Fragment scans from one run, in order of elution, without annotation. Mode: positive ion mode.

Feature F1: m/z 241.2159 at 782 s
{"peaks": [[54.9480, 58], [57.0200, 100], [66.9791, 32], [69.0040, 72], [70.9970, 33], [81.0310, 24], [83.0721, 76], [84.9410, 42], [93.0301, 27], [95.0410, 61], [99.0850, 19], [104.9830, 29], [107.0800, 26], [109.0290, 66], [113.0631, 19], [121.0221, 47], [123.1330, 36], [135.0310, 21], [141.1820, 20], [156.8940, 36], [159.0350, 29], [166.9470, 22], [181.1801, 22], [195.0221, 31], [196.9990, 26], [205.2461, 19], [213.2461, 21], [223.1250, 38]]}

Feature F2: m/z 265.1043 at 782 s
{"peaks": [[57.0090, 100], [58.9830, 20], [66.9820, 19], [69.0620, 24], [70.9980, 15], [74.9270, 23], [81.0510, 41], [83.0080, 28], [85.0940, 20], [91.0260, 17], [94.9941, 41], [97.0450, 21], [98.9990, 22], [107.1160, 39], [109.0901, 37], [119.1010, 26], [121.0570, 24], [123.1420, 22], [127.1440, 16], [133.1110, 69], [135.0960, 49], [144.9400, 28], [149.1600, 34], [163.0321, 23], [176.9541, 25], [209.0550, 29], [218.9800, 20], [223.1531, 21]]}

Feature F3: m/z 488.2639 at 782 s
{"peaks": [[73.9891, 50], [119.0591, 100], [133.0860, 6], [135.1370, 26], [146.9990, 4], [202.0391, 4]]}

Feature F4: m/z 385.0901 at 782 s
{"peaks": [[72.9230, 20], [74.0701, 16], [91.1010, 23], [99.0320, 49], [100.0160, 21], [118.9640, 38], [120.0600, 22], [148.9760, 24], [159.8750, 22], [161.0070, 18], [163.0090, 18], [167.1610, 14], [167.9700, 18], [218.9610, 75], [221.0380, 31], [222.1320, 38], [225.1080, 100], [226.0081, 87], [239.1000, 32], [240.0530, 47], [244.0450, 16], [244.9280, 57], [245.2791, 21], [262.9611, 39], [296.2860, 18], [300.0160, 35], [313.0240, 14], [327.1041, 14]]}

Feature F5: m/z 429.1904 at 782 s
{"peaks": [[71.0901, 4], [73.0080, 14], [91.0481, 12], [99.0670, 39], [119.1301, 100], [133.0630, 78], [139.0840, 6], [149.0101, 18], [166.9930, 8], [186.0491, 5], [203.1950, 17], [204.0970, 15], [205.0490, 7], [208.9330, 8], [331.0410, 5], [340.8621, 10], [359.0110, 59]]}

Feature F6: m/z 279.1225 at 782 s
{"peaks": [[56.9931, 15], [87.0750, 5], [148.9570, 100]]}

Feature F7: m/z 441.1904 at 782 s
{"peaks": [[99.0530, 67], [119.1151, 100], [351.9380, 14], [352.2560, 14]]}

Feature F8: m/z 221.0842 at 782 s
{"peaks": [[56.9440, 9], [68.9201, 5], [72.9901, 19], [75.1090, 8], [82.9830, 5], [90.9900, 21], [92.9760, 10], [95.0590, 5], [106.9610, 4], [109.0850, 6], [121.0720, 7], [123.0851, 5], [135.0721, 4], [144.9380, 5], [148.9760, 100], [163.0900, 5], [164.9740, 5], [167.1680, 7], [177.0551, 11], [181.0140, 6], [195.0260, 4], [205.1850, 8], [208.1411, 7], [209.0300, 12]]}

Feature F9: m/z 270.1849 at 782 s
{"peaks": [[45.9260, 6], [54.8981, 42], [55.9080, 13], [56.9130, 24], [69.0230, 13], [69.9850, 5], [70.9661, 23], [83.0810, 9], [84.8981, 4], [88.0711, 6], [91.0801, 5], [95.0580, 8], [97.1050, 6], [99.0920, 100], [100.0751, 61], [109.0350, 11], [110.0781, 12], [112.0420, 4], [119.0790, 17], [121.1090, 8], [123.0950, 7], [124.1610, 11], [135.1680, 6], [140.0490, 5], [158.0150, 15], [210.1540, 10], [228.1310, 9], [252.1441, 5]]}

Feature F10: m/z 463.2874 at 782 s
{"peaks": [[73.0190, 14], [91.0351, 13], [121.0750, 5], [133.0680, 6], [149.0160, 18], [149.9980, 5], [167.0280, 11], [167.9090, 4], [191.0850, 7], [222.8660, 4], [225.0580, 7], [225.8320, 5], [245.3020, 4], [257.2200, 4], [299.0640, 4], [337.1660, 6], [342.0290, 16], [343.0731, 4], [351.3820, 6], [359.0080, 46], [360.0211, 100], [365.3781, 10], [430.0691, 42], [445.1410, 8], [446.1360, 5]]}

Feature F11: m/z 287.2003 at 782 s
{"peaks": [[54.9161, 15], [57.0581, 34], [63.0510, 18], [69.0190, 56], [72.9630, 17], [81.0111, 15], [85.0500, 20], [95.1080, 16], [99.0720, 100], [109.0950, 22], [117.0780, 15], [121.0750, 19], [124.9760, 17], [147.1491, 15], [159.0611, 17], [160.9800, 24], [161.9701, 22], [162.9460, 16], [171.1210, 17], [173.0461, 19], [174.9561, 20], [213.1701, 26], [217.0890, 16], [217.9730, 15], [227.1480, 41], [231.1761, 19], [241.1051, 16], [269.1971, 82]]}

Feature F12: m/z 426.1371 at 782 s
{"peaks": [[70.9520, 5], [84.0720, 5], [85.0840, 5], [94.9561, 4], [98.9921, 4], [101.0450, 14], [102.0430, 6], [119.0521, 4], [123.1450, 18], [132.9310, 4], [156.1500, 4], [183.9960, 7], [202.0261, 6], [209.9090, 6], [228.1791, 5], [229.0020, 100], [231.0361, 6], [271.0400, 76], [284.8441, 6], [288.9231, 14], [297.0811, 5], [329.9130, 6], [349.0110, 30], [408.6810, 4]]}

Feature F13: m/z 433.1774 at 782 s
{"peaks": [[69.0171, 4], [99.0220, 14], [119.0390, 100], [120.1251, 47], [129.0410, 4], [135.0901, 28], [136.0511, 18]]}

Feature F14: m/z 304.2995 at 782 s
{"peaks": [[56.9980, 6], [57.9770, 11], [58.9681, 6], [69.0490, 14], [91.0741, 28], [92.0471, 12], [95.0930, 9], [111.0970, 10], [112.0850, 7], [121.0060, 11], [123.0340, 12], [135.0820, 17], [137.0420, 8], [147.0611, 6], [149.0980, 6], [164.0280, 100], [173.1211, 6], [185.0790, 6], [196.9380, 6], [212.1310, 11], [213.2231, 33], [217.0001, 6], [227.0841, 7], [245.2950, 7], [259.1941, 14], [263.0800, 7], [269.1121, 10], [287.2990, 12]]}

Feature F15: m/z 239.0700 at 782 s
{"peaks": [[56.9361, 68], [59.0190, 13], [66.9710, 13], [68.9801, 26], [71.0161, 22], [73.0350, 39], [82.9950, 27], [85.0820, 18], [89.0900, 39], [91.0110, 75], [95.1291, 32], [97.1260, 15], [104.9641, 36], [107.0160, 14], [108.9990, 25], [119.0711, 13], [121.0401, 24], [123.1370, 59], [133.1320, 27], [135.0790, 17], [137.1160, 22], [163.1380, 19], [165.0531, 22], [178.9750, 20], [183.0830, 25], [193.1001, 22], [197.0170, 21], [221.0730, 100]]}

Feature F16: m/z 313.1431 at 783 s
{"peaks": [[54.9720, 54], [56.9961, 38], [68.9950, 13], [71.0281, 32], [81.0731, 48], [91.0940, 80], [92.0760, 72], [93.0220, 34], [95.0680, 15], [97.0820, 23], [109.0810, 16], [111.0060, 17], [121.1130, 48], [123.0710, 13], [133.0460, 30], [139.0981, 81], [148.9951, 64], [150.0020, 27], [151.0030, 39], [185.1631, 26], [187.1451, 100], [199.1040, 18], [203.0831, 84], [224.9450, 37], [226.1310, 53], [227.0060, 36], [258.9680, 12], [297.2480, 13]]}

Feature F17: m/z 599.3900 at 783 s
{"peaks": [[100.0651, 5], [102.1020, 10], [123.1030, 11], [133.0820, 7], [164.8720, 3], [168.0630, 7], [181.1380, 3], [184.2030, 13], [201.1360, 4], [202.0210, 3], [216.2300, 20], [254.9971, 3], [285.2660, 3], [297.9620, 4], [298.2851, 15], [302.0540, 3], [321.2581, 3], [345.1140, 3], [377.2620, 3], [384.9401, 8], [385.3010, 11], [467.3321, 3], [468.4861, 3], [499.1270, 4], [525.2070, 3], [528.2581, 3], [548.4670, 3], [599.3901, 100]]}

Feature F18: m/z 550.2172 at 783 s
{"peaks": [[149.0311, 19], [149.9590, 23], [167.0361, 20], [221.1110, 96], [221.9751, 59], [222.9881, 47], [223.9570, 25], [225.1620, 56], [226.0960, 46], [227.0180, 74], [228.0620, 35], [239.0980, 89], [240.0450, 100], [241.0260, 73], [242.1270, 38], [295.0581, 30], [296.1370, 40], [297.1111, 30], [298.0540, 20], [299.7621, 21], [300.1081, 32], [300.9950, 45], [302.0070, 36], [355.9500, 20], [371.0121, 38], [371.9670, 51], [493.2300, 21], [535.3960, 35]]}

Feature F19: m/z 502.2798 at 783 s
{"peaks": [[88.0461, 100], [119.0590, 29], [123.0181, 7]]}

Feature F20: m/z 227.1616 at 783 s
{"peaks": [[54.9501, 100], [56.9160, 5], [68.9850, 6], [73.0021, 17], [81.0411, 4], [83.0230, 50], [95.1121, 6], [107.1371, 4], [109.1121, 7], [121.0710, 5], [209.0850, 7]]}

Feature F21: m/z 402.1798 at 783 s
{"peaks": [[72.9380, 8], [91.0270, 6], [99.0280, 100], [100.0530, 30], [128.9940, 6], [143.1571, 5], [148.9840, 12], [149.9860, 6], [165.0060, 6], [166.9160, 14], [167.9210, 4], [171.0721, 18], [185.1160, 11], [221.0350, 17], [222.0340, 30], [225.1050, 38], [226.1171, 37], [226.8750, 5], [227.9950, 8], [239.0660, 17], [239.9920, 34], [282.1011, 5], [295.0400, 9], [296.0970, 39], [299.0511, 8], [300.0760, 15], [314.0280, 21], [385.1780, 4]]}

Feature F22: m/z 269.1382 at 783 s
{"peaks": [[54.9060, 37], [56.9770, 31], [59.0460, 9], [68.9790, 24], [69.9440, 10], [70.9801, 13], [84.0850, 9], [85.0580, 14], [88.1050, 7], [96.1300, 8], [99.0340, 100], [100.0450, 51], [109.1110, 20], [119.0391, 23], [121.0081, 7], [122.0701, 13], [124.0521, 13], [125.1500, 9], [127.1381, 9], [132.9750, 11], [150.0700, 7], [152.0971, 8], [158.1660, 22], [170.0590, 7], [185.1191, 7], [210.2110, 14], [228.0211, 16], [242.1881, 8]]}

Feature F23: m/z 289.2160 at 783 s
{"peaks": [[54.9660, 24], [56.9320, 28], [80.9620, 23], [85.1151, 59], [91.0200, 19], [97.0490, 30], [99.1100, 100], [107.1150, 33], [109.1221, 40], [119.0630, 20], [121.0201, 98], [123.1260, 23], [133.1020, 30], [135.1310, 25], [145.0271, 28], [148.0450, 38], [149.1551, 23], [159.1460, 24], [187.1620, 38], [189.1310, 25], [213.1661, 23], [214.9860, 29], [229.0090, 38], [233.1541, 21], [243.2861, 32], [247.1091, 25], [270.9390, 42], [271.2730, 49]]}

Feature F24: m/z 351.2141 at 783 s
{"peaks": [[58.9820, 22], [80.9700, 40], [84.9431, 25], [101.0051, 100], [101.9650, 72], [108.9890, 34], [121.0800, 22], [123.0930, 93], [133.0881, 65], [139.9840, 22], [143.0901, 46], [145.0800, 26], [160.9860, 26], [170.9860, 44], [184.1250, 23], [193.0120, 53], [202.0360, 89], [206.9970, 23], [219.1841, 91], [228.1120, 65], [234.2050, 25], [245.1051, 26], [284.1960, 30], [284.6960, 26], [305.1530, 32], [317.8470, 23], [333.3050, 59], [334.6500, 27]]}

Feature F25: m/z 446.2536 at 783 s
{"peaks": [[81.1091, 6], [91.0030, 19], [99.0390, 100], [102.0820, 8], [119.0851, 56], [123.0761, 7], [133.0770, 15], [135.0921, 10], [146.9730, 4], [148.9620, 15], [150.0871, 7], [167.0520, 9], [168.0690, 6], [184.1230, 4], [193.1120, 5], [202.2390, 6], [203.1301, 11], [204.1030, 8], [205.1250, 5], [269.0920, 4], [284.8200, 4], [285.2671, 6], [342.1870, 7], [359.1260, 22], [360.0251, 56], [429.2021, 7]]}

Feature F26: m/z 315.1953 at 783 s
{"peaks": [[54.9641, 78], [56.9561, 32], [69.0671, 24], [71.0900, 29], [81.0920, 60], [82.0031, 21], [90.9881, 90], [92.0530, 53], [93.0611, 21], [97.1300, 21], [102.0240, 17], [109.0350, 17], [111.0510, 23], [121.1110, 41], [123.1531, 16], [133.0940, 23], [139.0901, 83], [147.1260, 16], [149.0301, 54], [150.0060, 34], [151.0040, 28], [185.1610, 24], [187.0630, 76], [203.0921, 100], [224.9120, 25], [226.1230, 74], [226.9710, 41], [269.1350, 22]]}

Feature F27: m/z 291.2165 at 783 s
{"peaks": [[59.0030, 14], [69.0210, 7], [71.0670, 6], [81.0880, 7], [85.0380, 9], [89.0260, 12], [93.0220, 7], [95.0620, 11], [97.0410, 7], [104.9990, 13], [109.0460, 14], [119.1190, 7], [121.0551, 100], [123.0271, 11], [135.1310, 9], [163.0000, 7], [163.9810, 14], [164.9740, 18], [175.1820, 9], [191.1630, 7], [197.0460, 46], [199.0320, 7], [203.1550, 8], [213.1631, 9], [231.1860, 8], [249.1191, 7], [255.1260, 8], [273.3101, 11]]}

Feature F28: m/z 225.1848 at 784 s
{"peaks": [[54.9431, 100], [56.9860, 4], [78.9891, 14], [81.0270, 36], [104.9960, 16]]}

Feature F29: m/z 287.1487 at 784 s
{"peaks": [[54.9561, 18], [73.0641, 16], [81.0040, 25], [82.9891, 10], [84.9630, 10], [95.0740, 14], [99.0260, 100], [111.0620, 30], [117.0660, 8], [120.8910, 11], [142.9870, 9], [145.1851, 14], [147.0371, 8], [162.0220, 24], [163.0180, 14], [171.1151, 13], [173.1040, 9], [175.0621, 21], [185.0921, 16], [189.0990, 11], [201.0040, 15], [203.1310, 11], [213.2180, 15], [218.0150, 13], [227.2211, 26], [229.1561, 13], [241.2700, 13], [269.2461, 26]]}

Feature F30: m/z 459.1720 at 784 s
{"peaks": [[72.9710, 8], [91.0430, 6], [119.0910, 100], [120.1400, 7], [120.9371, 6], [123.1081, 13], [129.0030, 6], [133.1020, 9], [135.0550, 19], [148.8961, 12], [149.9500, 9], [165.0691, 5], [167.0000, 13], [168.0040, 14], [216.1520, 26], [221.0740, 17], [222.2251, 17], [224.9780, 30], [225.9370, 17], [238.9421, 13], [240.1201, 27], [246.0540, 17], [281.1181, 6], [295.1140, 7], [296.1941, 6], [299.0170, 14], [300.0570, 30], [370.0510, 5]]}

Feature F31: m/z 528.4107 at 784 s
{"peaks": [[57.0250, 23], [58.9900, 11], [71.0220, 11], [73.0380, 12], [82.9370, 18], [85.0831, 50], [87.0960, 31], [89.1270, 100], [100.0990, 17], [102.0160, 71], [114.1300, 37], [117.0520, 29], [123.0241, 12], [133.0031, 96], [149.0040, 14], [151.0180, 12], [177.0360, 33], [201.1350, 12], [229.1911, 12], [239.0490, 15], [283.1360, 14], [284.1720, 17], [284.9971, 11], [387.1040, 15], [457.2171, 23], [468.1920, 17], [493.4590, 15], [510.2180, 15]]}

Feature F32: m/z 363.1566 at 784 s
{"peaks": [[57.0040, 38], [80.9960, 32], [84.0601, 26], [85.0461, 8], [95.0740, 10], [99.0000, 8], [102.0350, 38], [123.1270, 62], [143.0830, 49], [144.9630, 13], [148.9960, 100], [156.0670, 7], [159.1390, 10], [184.1020, 25], [184.8030, 7], [193.0820, 11], [202.0791, 77], [216.1700, 30], [228.1351, 7], [245.0350, 10], [250.9460, 16], [284.2850, 18], [284.7630, 16], [285.1410, 16], [302.1950, 9], [324.1180, 8], [334.6780, 11], [345.2980, 14]]}

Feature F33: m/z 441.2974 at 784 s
{"peaks": [[99.0490, 72], [119.1240, 100], [133.0340, 4], [135.0780, 5], [352.0481, 27]]}

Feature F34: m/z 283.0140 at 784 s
{"peaks": [[54.9571, 10], [88.0311, 38], [142.0580, 100]]}

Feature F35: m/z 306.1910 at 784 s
{"peaks": [[69.0400, 5], [73.0130, 14], [85.0780, 5], [91.1260, 4], [95.0710, 7], [99.1020, 100], [123.1261, 6], [164.0070, 12], [164.9720, 13], [218.1841, 4], [227.2430, 6], [246.1440, 4], [260.1430, 5], [264.1100, 6], [288.0280, 7]]}

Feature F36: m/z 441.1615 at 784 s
{"peaks": [[98.9700, 49], [100.0670, 20], [102.1131, 20], [119.0850, 100], [120.0660, 41], [121.0040, 4], [123.0201, 28], [132.9950, 5], [143.1041, 6], [158.9690, 7], [184.1901, 14], [202.0290, 17], [216.1500, 24], [230.0461, 5], [234.1410, 8], [237.0100, 5], [284.3500, 9], [285.2690, 7], [291.2791, 7], [324.1400, 5], [328.0811, 5], [335.1870, 35], [353.1450, 6], [371.3401, 7], [389.2040, 5], [391.9740, 12], [407.2961, 5], [424.1690, 6]]}

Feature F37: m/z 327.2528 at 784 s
{"peaks": [[66.9160, 5], [80.9881, 7], [82.9711, 7], [95.0591, 22], [97.0210, 6], [99.0011, 100], [109.0990, 9], [121.1001, 6], [123.0551, 7], [137.0060, 7], [151.9281, 7], [153.0400, 37], [163.1650, 4], [163.9931, 9], [171.0170, 7], [174.9301, 11], [214.9920, 5], [227.9640, 5], [229.1250, 16], [232.9860, 65], [239.1731, 4], [250.9431, 27], [270.9390, 5], [271.3220, 5], [291.2530, 4], [309.1470, 18]]}

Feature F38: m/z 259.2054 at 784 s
{"peaks": [[54.9731, 53], [56.9490, 39], [70.9941, 27], [94.9531, 38], [98.9350, 27], [101.0140, 76], [107.1270, 40], [111.0500, 100], [122.9770, 37], [129.0151, 78], [133.1050, 29], [144.9570, 34], [147.0000, 55], [149.0910, 27], [157.0101, 34], [159.0690, 71], [161.1021, 48], [163.1500, 28], [171.0681, 28], [173.1071, 92], [175.0970, 79], [184.9991, 35], [189.2151, 27], [199.0760, 65], [203.0130, 78], [215.0621, 28], [217.1030, 45], [240.9460, 27]]}

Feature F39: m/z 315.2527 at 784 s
{"peaks": [[54.9121, 5], [56.9270, 13], [62.0541, 4], [71.0030, 6], [80.9960, 9], [84.9610, 12], [97.0600, 4], [99.1170, 4], [102.0171, 38], [123.1600, 17], [158.9971, 13], [176.1080, 26], [187.0901, 4], [188.1400, 4], [203.1321, 6], [203.8991, 5], [216.1151, 100], [257.1031, 4], [260.2850, 6], [298.1530, 6]]}

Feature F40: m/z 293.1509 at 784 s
{"peaks": [[57.0091, 5], [123.0151, 100], [149.0500, 6], [197.0570, 15]]}

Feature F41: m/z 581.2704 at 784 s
{"peaks": [[68.9260, 9], [91.0900, 6], [105.0890, 6], [106.1270, 12], [111.0330, 5], [118.0630, 13], [119.1101, 100], [120.1001, 11], [120.9920, 4], [129.0271, 12], [133.0031, 26], [133.9771, 19], [135.0361, 34], [146.9750, 8], [149.0891, 6], [150.0050, 13], [268.1600, 25], [280.9180, 7], [284.0251, 7], [430.2430, 16], [525.2360, 4], [564.3411, 11]]}

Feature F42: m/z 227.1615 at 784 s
{"peaks": [[55.0670, 100], [56.0100, 30], [56.9440, 22], [59.9370, 14], [67.0580, 15], [69.0490, 14], [73.0041, 17], [74.0510, 6], [81.0381, 17], [83.0620, 39], [83.9570, 31], [85.0270, 10], [85.9421, 6], [88.0320, 19], [93.0090, 4], [95.0690, 42], [105.1160, 8], [108.1020, 6], [109.1090, 20], [123.0640, 7], [157.9311, 5], [165.0530, 6], [172.2220, 4], [182.0540, 4], [200.0780, 10], [209.9811, 5], [218.0001, 5]]}

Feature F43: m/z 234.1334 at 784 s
{"peaks": [[44.9350, 17], [54.9811, 19], [56.9581, 17], [58.0230, 5], [68.9771, 7], [80.9110, 6], [83.0440, 12], [89.0310, 10], [92.9481, 4], [100.9081, 9], [111.1320, 67], [117.0371, 6], [122.0580, 9], [123.1140, 4], [128.9330, 11], [138.9531, 4], [147.0020, 5], [155.0120, 79], [160.0651, 4], [173.0380, 92], [191.1520, 6], [192.1620, 7], [199.0650, 17], [206.0850, 6], [216.0840, 13], [217.0710, 100], [218.9580, 6]]}

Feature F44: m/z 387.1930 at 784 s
{"peaks": [[72.9940, 9], [83.0281, 11], [91.0040, 10], [149.0271, 13], [151.0330, 6], [161.8721, 6], [166.9850, 10], [168.9411, 5], [174.9380, 20], [221.0881, 10], [223.1461, 16], [225.0080, 22], [226.0470, 14], [227.0040, 46], [229.0050, 8], [231.1130, 12], [239.1470, 12], [240.9380, 17], [274.9101, 7], [298.3030, 8], [299.1700, 9], [300.8550, 5], [301.2540, 8], [314.3690, 6], [327.1891, 7], [331.1000, 100], [341.2211, 5], [369.2160, 6]]}

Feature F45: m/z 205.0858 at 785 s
{"peaks": [[55.9160, 6], [69.0191, 8], [86.0740, 10], [88.0721, 13], [93.0231, 9], [96.1271, 7], [108.0850, 11], [111.1530, 9], [118.0010, 7], [118.9811, 25], [121.0760, 9], [121.8990, 20], [132.0450, 13], [133.0161, 6], [135.0521, 17], [136.1310, 15], [146.0791, 13], [148.0031, 8], [148.9290, 19], [150.0220, 69], [159.8980, 19], [163.0840, 14], [163.9821, 35], [165.0730, 100], [178.1300, 12], [188.0270, 24], [190.9230, 18], [191.2420, 22]]}

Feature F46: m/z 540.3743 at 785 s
{"peaks": [[84.0170, 12], [89.0351, 27], [101.0510, 12], [104.1300, 20], [109.0770, 13], [119.0830, 25], [133.1400, 22], [150.9701, 11], [155.0411, 52], [157.0211, 17], [173.0620, 22], [184.0970, 13], [189.1440, 32], [197.0390, 29], [206.9421, 40], [207.2630, 46], [261.1220, 100], [273.3201, 16], [299.2270, 34], [300.8230, 11], [304.8680, 12], [317.0840, 12], [335.1250, 15], [361.1120, 65], [375.7791, 20], [413.1690, 11], [487.5191, 19], [492.2451, 11]]}

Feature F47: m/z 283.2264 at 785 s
{"peaks": [[54.9291, 11], [88.0680, 39], [142.0621, 100]]}

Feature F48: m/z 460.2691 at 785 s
{"peaks": [[72.9980, 14], [119.0790, 100], [119.9690, 20], [123.1250, 18], [133.0850, 15], [135.0100, 25], [148.9800, 16], [149.8951, 8], [159.1020, 9], [166.9491, 16], [168.1710, 11], [216.0650, 21], [220.9830, 13], [222.0531, 10], [224.9910, 30], [226.0250, 18], [238.8601, 11], [239.1780, 11], [240.0600, 16], [246.0630, 27], [249.0770, 6], [281.9860, 7], [295.0770, 9], [296.2550, 7], [298.9560, 18], [299.9740, 26], [360.2021, 7], [442.0470, 7]]}

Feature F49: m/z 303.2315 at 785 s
{"peaks": [[55.0200, 20], [57.0550, 30], [69.0521, 22], [81.0860, 31], [83.0710, 21], [95.0661, 39], [99.0280, 70], [100.0470, 38], [102.0851, 35], [105.0180, 29], [107.0510, 29], [109.0160, 32], [120.9890, 27], [133.0820, 25], [135.1140, 28], [149.1161, 21], [160.9730, 23], [165.0090, 50], [177.0721, 20], [189.1100, 30], [203.1440, 24], [215.2010, 47], [224.9330, 24], [243.2040, 28], [245.0621, 25], [256.8950, 26], [261.0160, 24], [285.0140, 100]]}

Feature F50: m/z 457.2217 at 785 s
{"peaks": [[73.0861, 7], [80.9980, 5], [91.0680, 24], [119.0551, 77], [120.0380, 32], [123.0820, 7], [133.1080, 18], [149.0260, 45], [162.9540, 4], [164.9510, 4], [166.9771, 58], [221.0580, 51], [225.0641, 100], [227.0620, 15], [239.0701, 68], [280.9911, 8], [284.9921, 6], [295.1780, 25], [298.9680, 83], [313.1130, 9], [354.9911, 4], [369.0500, 11], [441.1810, 8], [442.1260, 11]]}

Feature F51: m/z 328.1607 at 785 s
{"peaks": [[57.0171, 16], [68.9620, 7], [71.0940, 6], [73.0360, 13], [81.0660, 7], [91.0701, 6], [94.9660, 7], [99.0690, 30], [102.0481, 9], [111.1070, 6], [123.0161, 15], [143.0420, 8], [145.0431, 8], [153.0700, 7], [154.0901, 7], [201.9480, 12], [221.0650, 82], [224.9860, 43], [227.1831, 7], [227.9831, 6], [230.0380, 5], [232.9820, 6], [233.9980, 21], [239.1371, 100], [251.7520, 5], [293.2621, 5], [295.1331, 6], [310.0670, 15]]}

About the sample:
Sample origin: Homo sapiens
Instrument: Orbitrap Eclipse
Sample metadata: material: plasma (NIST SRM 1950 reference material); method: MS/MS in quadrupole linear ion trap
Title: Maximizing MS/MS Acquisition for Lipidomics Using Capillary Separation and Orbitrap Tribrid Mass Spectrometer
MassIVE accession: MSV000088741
